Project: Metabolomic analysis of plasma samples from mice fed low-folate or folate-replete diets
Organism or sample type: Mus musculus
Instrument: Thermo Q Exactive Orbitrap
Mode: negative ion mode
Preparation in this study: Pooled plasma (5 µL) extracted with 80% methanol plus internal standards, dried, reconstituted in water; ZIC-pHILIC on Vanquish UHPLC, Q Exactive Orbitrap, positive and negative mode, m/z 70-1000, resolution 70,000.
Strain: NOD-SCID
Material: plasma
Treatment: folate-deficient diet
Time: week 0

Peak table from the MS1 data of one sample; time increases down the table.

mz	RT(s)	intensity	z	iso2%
287.125	500	9.2e4	-	-
807.384	500	7.9e4	-	-
233.103	500	4.5e4	-	-
88.004	500	4.4e4	-	-
173.082	501	3.3e5	-	-
887.822	501	1.6e5	-	-
887.922	501	1.2e5	-	-
229.072	501	1.0e5	-	-
378.110	501	8.6e4	-	-
806.927	501	8.5e4	-	-
497.077	501	8.3e4	-	-
187.062	501	7.2e4	-	-
506.081	501	6.7e4	-	-
152.996	501	6.6e4	-	-
267.097	501	6.4e4	-	-
329.125	501	5.9e4	-	-
204.978	501	5.0e4	-	-
139.026	501	4.7e4	-	-
357.032	502	3.8e5	-	-
166.014	502	3.5e5	-	-
195.051	502	3.0e5	-	-
249.782	502	2.7e5	-	-
182.032	502	1.9e5	-	-
359.049	502	1.5e5	-	-
251.780	502	1.5e5	-	-
247.784	502	1.3e5	-	-
888.022	502	1.2e5	-	-
207.051	502	8.8e4	-	-
227.115	502	8.5e4	-	-
413.144	502	8.4e4	-	-
986.915	502	8.3e4	-	-
133.014	502	7.4e4	-	-
987.025	502	7.4e4	-	-
205.072	502	6.4e4	-	-
160.850	502	5.3e4	-	-
262.014	502	4.2e4	-	-
168.019	503	4.8e5	-	-
338.052	503	2.7e5	1	-
211.002	503	2.1e5	-	-
258.783	503	1.8e5	-	-
260.781	503	1.3e5	-	-
253.093	503	1.2e5	-	-
807.200	503	1.1e5	-	-
311.698	503	8.6e4	-	-
90.971	503	8.0e4	-	-
331.054	503	7.2e4	-	-
369.030	503	7.2e4	-	-
363.023	503	6.0e4	-	-
360.012	503	5.7e4	-	-
379.030	503	5.6e4	-	-
346.081	503	5.3e4	-	-
165.006	503	5.2e4	-	-
739.932	503	5.1e4	-	-
171.848	504	3.0e5	-	-
347.048	504	2.5e5	-	-
226.761	504	1.8e5	-	-
256.785	504	1.4e5	-	-
332.126	504	1.1e5	-	-
103.004	504	1.1e5	-	-
313.696	504	8.0e4	-	-
739.599	504	7.7e4	-	-
166.966	504	7.0e4	-	-
333.070	504	6.5e4	-	-
887.619	504	5.4e4	-	-
241.131	504	5.1e4	-	-
299.013	504	4.9e4	-	-
116.960	504	4.5e4	-	-
220.767	505	4.7e5	-	-
303.059	505	4.3e5	-	-
267.748	505	4.0e5	-	-
154.018	505	3.2e5	-	-
269.746	505	2.8e5	-	-
163.025	505	2.0e5	-	-
265.750	505	1.7e5	-	-
179.019	505	1.3e5	-	-
352.656	505	1.3e5	1	80
325.041	505	1.1e5	-	-
413.073	505	1.1e5	-	-
350.657	505	1.1e5	-	-
271.744	505	1.0e5	-	-
306.708	505	7.6e4	-	-
348.658	505	5.6e4	-	-
178.073	505	5.1e4	-	-
304.709	505	4.9e4	-	-
216.998	505	4.4e4	-	-
181.072	507	3.7e5	-	-
325.095	507	3.5e5	-	-
368.125	507	2.2e5	-	-
191.057	507	1.7e5	-	-
149.046	507	1.1e5	-	-
888.122	507	1.1e5	-	-
324.099	507	8.9e4	-	-
271.950	507	8.7e4	-	-
353.037	507	7.1e4	-	-
548.151	507	6.7e4	-	-
394.960	507	6.6e4	-	-
351.658	507	6.3e4	-	-
271.960	507	4.7e4	-	-
307.708	507	4.1e4	-	-
125.900	508	5.1e5	-	-
316.982	508	4.0e5	1	-
337.064	508	3.7e5	-	-
322.083	508	3.2e5	-	-
334.992	508	2.3e5	-	-
97.004	508	2.2e5	-	-
127.898	508	2.2e5	-	-
315.056	508	1.3e5	-	-
301.684	508	1.2e5	-	-
887.721	508	1.0e5	2	-
258.945	508	1.0e5	-	-
260.943	508	9.9e4	-	-
268.930	508	8.6e4	-	-
986.582	508	7.5e4	-	-
270.928	508	6.6e4	-	-
739.850	508	6.5e4	-	-
309.064	508	6.4e4	-	-
807.565	508	5.6e4	-	-
333.996	508	5.0e4	-	-
96.985	508	4.7e4	-	-
248.946	509	5.4e5	1	-
262.729	509	4.2e5	-	-
259.732	509	3.9e5	-	-
257.734	509	3.6e5	-	-
303.682	509	1.6e5	-	-
261.730	509	1.5e5	-	-
238.008	509	1.4e5	-	-
264.726	509	1.4e5	-	-
255.736	509	1.4e5	-	-
217.779	509	1.3e5	-	-
807.110	509	1.2e5	-	-
262.996	509	1.0e5	-	-
236.938	509	1.0e5	-	-
315.985	509	1.0e5	-	-
305.680	509	1.0e5	-	-
238.937	509	9.5e4	-	-
257.820	509	8.8e4	-	-
125.036	509	5.4e4	-	-
914.605	509	4.2e4	-	-
215.782	510	4.6e5	-	-
304.681	510	4.1e5	-	-
238.961	510	3.8e5	-	-
306.679	510	3.3e5	1	44
211.787	510	3.2e5	-	-
142.917	510	3.1e5	-	-
302.683	510	3.1e5	-	-
339.003	510	2.5e5	-	-
214.996	510	2.1e5	-	-
182.811	510	2.0e5	-	-
807.292	510	1.6e5	-	-
346.163	510	1.5e5	-	-
220.776	510	1.2e5	-	-
192.989	510	1.0e5	-	-
300.685	510	1.0e5	-	-
260.998	510	1.0e5	-	-
216.993	510	8.5e4	-	-
246.099	510	6.7e4	-	-
966.687	510	6.5e4	-	-
263.729	510	4.8e4	-	-
224.980	510	4.4e4	-	-
182.964	510	4.2e4	-	-
337.005	511	2.9e5	-	-
140.920	511	2.7e5	-	-
256.736	511	2.5e5	-	-
199.805	511	2.0e5	-	-
193.014	511	1.4e5	-	-
214.957	511	1.3e5	-	-
344.147	511	7.4e4	-	-
349.005	511	7.1e4	-	-
426.088	511	6.5e4	-	-
189.041	511	4.8e4	-	-
428.087	511	4.5e4	-	-
212.786	512	4.9e5	-	-
218.779	512	4.4e5	-	-
236.963	512	3.8e5	-	-
195.811	512	3.0e5	-	-
216.954	512	1.3e5	-	-
232.083	512	1.2e5	-	-
158.040	512	9.7e4	-	-
229.120	512	7.6e4	-	-
987.024	512	6.3e4	-	-
312.852	512	4.4e4	-	-
182.825	514	5.2e5	-	-
142.999	514	3.7e5	-	-
239.115	514	3.4e5	1	-
330.862	514	3.4e5	1	105
99.009	514	2.7e5	-	-
184.823	514	2.6e5	-	-
303.120	514	2.2e5	-	-
208.986	514	1.6e5	-	-
173.829	514	1.5e5	-	-
290.007	514	1.3e5	-	-
273.109	514	1.1e5	-	-
358.856	514	1.0e5	-	-
694.093	514	1.0e5	1	98
288.993	514	9.1e4	-	-
888.321	514	8.1e4	-	-
730.069	514	8.0e4	-	-
152.872	514	7.9e4	-	-
253.884	514	7.8e4	-	-
256.879	514	7.3e4	-	-
807.474	514	7.3e4	-	-
204.031	514	7.1e4	-	-
739.682	514	5.7e4	-	-
145.015	514	5.4e4	-	-
173.009	515	3.7e5	-	-
180.827	515	2.3e5	-	-
111.009	515	1.5e5	-	-
292.005	515	1.3e5	-	-
374.869	515	1.1e5	-	-
290.991	515	9.8e4	-	-
732.067	515	9.4e4	-	-
255.882	515	8.1e4	-	-
203.093	515	7.7e4	-	-
393.050	515	7.2e4	-	-
112.988	515	6.7e4	-	-
391.052	515	6.6e4	-	-
215.093	515	6.2e4	-	-
210.983	515	5.8e4	-	-
375.870	515	5.7e4	-	-
259.119	515	5.1e4	-	-
158.034	515	5.0e4	-	-
329.125	515	4.9e4	-	-
190.036	515	4.5e4	-	-
195.011	515	4.5e4	-	-
263.022	515	4.3e4	-	-
196.834	515	4.1e4	-	-
138.876	516	4.9e5	-	-
359.158	516	3.3e5	1	-
114.031	516	2.2e5	-	-
376.867	516	1.4e5	-	-
276.932	516	1.3e5	-	-
311.912	516	1.2e5	-	-
293.055	516	8.4e4	-	-
336.960	516	7.9e4	-	-
356.859	516	7.5e4	-	-
173.832	516	7.5e4	-	-
247.041	516	6.3e4	-	-
72.240	516	6.2e4	-	-
294.994	516	4.5e4	-	-
244.083	516	4.3e4	-	-
136.878	517	4.5e5	-	-
312.909	517	4.1e5	1	42
330.920	517	4.1e5	1	44
258.921	517	3.2e5	-	-
302.035	517	2.0e5	-	-
217.048	517	1.8e5	-	-
336.899	517	1.8e5	-	-
140.873	517	1.7e5	-	-
442.932	517	9.7e4	-	-
211.932	517	9.6e4	-	-
257.925	517	8.8e4	-	-
329.923	517	8.7e4	-	-
197.958	517	8.1e4	-	-
245.126	517	7.9e4	-	-
132.067	517	6.8e4	-	-
219.046	517	6.8e4	-	-
285.046	517	6.0e4	-	-
364.989	517	4.6e4	-	-
308.126	517	4.6e4	-	-
228.010	517	4.3e4	-	-
209.935	518	2.2e5	-	-
154.948	518	1.8e5	-	-
238.022	518	1.1e5	-	-
268.902	518	1.1e5	-	-
172.073	518	8.9e4	-	-
338.958	518	7.8e4	-	-
288.109	518	7.7e4	-	-
440.934	518	7.6e4	-	-
417.180	518	6.6e4	-	-
212.929	518	6.2e4	-	-
173.958	518	4.9e4	-	-
891.719	518	4.8e4	-	-
335.903	518	4.5e4	-	-
288.909	519	4.0e5	-	-
330.084	519	2.3e5	1	-
198.955	519	2.2e5	-	-
233.924	519	1.6e5	-	-
287.912	519	1.5e5	-	-
71.014	519	1.4e5	-	-
145.062	519	8.9e4	-	-
362.957	521	3.2e5	1	104
549.057	521	1.4e5	-	-
986.691	521	1.1e5	-	-
449.030	521	1.0e5	-	-
991.133	521	9.4e4	-	-
396.985	521	8.9e4	-	-
361.960	521	8.4e4	-	-
551.005	521	7.8e4	-	-
464.982	521	7.6e4	-	-
310.903	521	7.5e4	-	-
810.470	521	7.1e4	-	-
269.014	521	6.8e4	-	-
268.801	521	6.7e4	-	-
120.013	521	6.2e4	-	-
437.989	521	6.1e4	-	-
553.004	521	5.6e4	-	-
259.921	521	5.3e4	-	-
387.005	521	5.2e4	-	-
270.899	521	4.7e4	-	-
218.811	521	4.2e4	-	-
360.012	522	4.4e5	-	-
438.985	522	2.3e5	1	-
320.093	522	1.9e5	-	-
146.867	522	1.8e5	-	-
96.922	522	1.6e5	-	-
288.121	522	1.1e5	-	-
447.032	522	8.7e4	-	-
406.903	522	8.0e4	-	-
223.009	522	7.3e4	-	-
349.071	522	6.3e4	-	-
398.982	522	5.3e4	-	-
219.181	522	4.2e4	-	-
196.065	523	5.5e5	-	-
470.083	523	4.0e5	-	-
792.537	523	3.9e5	1	-
189.089	523	3.0e5	-	-
506.060	523	2.8e5	-	-
284.126	523	1.5e5	-	-
214.946	523	1.4e5	-	-
816.535	523	1.1e5	-	-
326.066	523	1.0e5	-	-
346.892	523	9.5e4	-	-
148.864	523	9.4e4	-	-
289.909	523	6.7e4	-	-
292.892	523	6.7e4	-	-
154.869	523	6.1e4	-	-
346.879	523	5.8e4	-	-
252.942	523	4.9e4	-	-
290.089	524	2.4e5	-	-
250.094	524	1.8e5	-	-
265.020	524	1.5e5	-	-
129.893	524	1.2e5	-	-
234.922	524	9.8e4	-	-
994.793	524	9.4e4	-	-
990.908	524	8.5e4	-	-
306.077	524	8.2e4	-	-
227.104	524	7.5e4	-	-
868.570	524	7.2e4	-	-
990.798	524	6.8e4	-	-
306.013	524	6.4e4	-	-
403.083	525	2.5e5	-	-
144.870	525	2.2e5	-	-
840.538	525	1.2e5	1	-
822.567	525	1.2e5	1	-
304.016	525	1.1e5	-	-
323.001	525	9.3e4	-	-
110.899	525	8.9e4	-	-
216.135	525	8.5e4	-	-
215.121	525	7.0e4	-	-
280.104	526	4.1e5	1	-
215.115	526	2.8e5	-	-
88.004	526	1.5e5	-	-
794.534	526	1.5e5	1	-
105.019	526	1.4e5	-	-
108.902	526	1.0e5	-	-
217.015	526	9.7e4	-	-
648.145	526	9.4e4	-	-
405.080	526	8.7e4	-	-
236.078	526	8.5e4	-	-
241.029	526	7.2e4	-	-
106.041	526	7.2e4	-	-
300.019	526	6.6e4	-	-
817.539	526	6.5e4	-	-
328.063	526	4.0e4	-	-
313.057	528	2.4e5	-	-
275.054	528	2.3e5	-	-
233.044	528	1.9e5	-	-
275.000	528	1.8e5	-	-
431.099	528	1.7e5	-	-
160.062	528	1.4e5	-	-
137.025	528	1.2e5	-	-
116.035	528	1.2e5	-	-
427.061	528	9.0e4	-	-
216.945	528	8.0e4	-	-
150.887	528	7.6e4	-	-
274.105	528	7.5e4	-	-
185.013	528	6.0e4	-	-
217.021	529	4.2e5	-	-
217.019	529	3.7e5	-	-
379.070	529	3.3e5	-	-
117.019	529	3.0e5	-	-
157.051	529	1.4e5	-	-
429.083	529	1.4e5	-	-
211.974	529	1.3e5	-	-
152.884	529	1.3e5	-	-
402.086	529	1.1e5	-	-
217.114	529	9.5e4	-	-
157.087	529	9.0e4	-	-
378.074	529	9.0e4	-	-
213.972	529	8.8e4	-	-
187.098	529	7.4e4	-	-
366.119	529	7.0e4	-	-
173.082	529	5.7e4	-	-
260.981	530	5.1e5	-	-
174.829	530	4.5e5	-	-
138.860	530	3.6e5	-	-
176.826	530	2.1e5	-	-
425.065	530	1.8e5	-	-
75.009	530	1.7e5	-	-
142.051	530	1.6e5	-	-
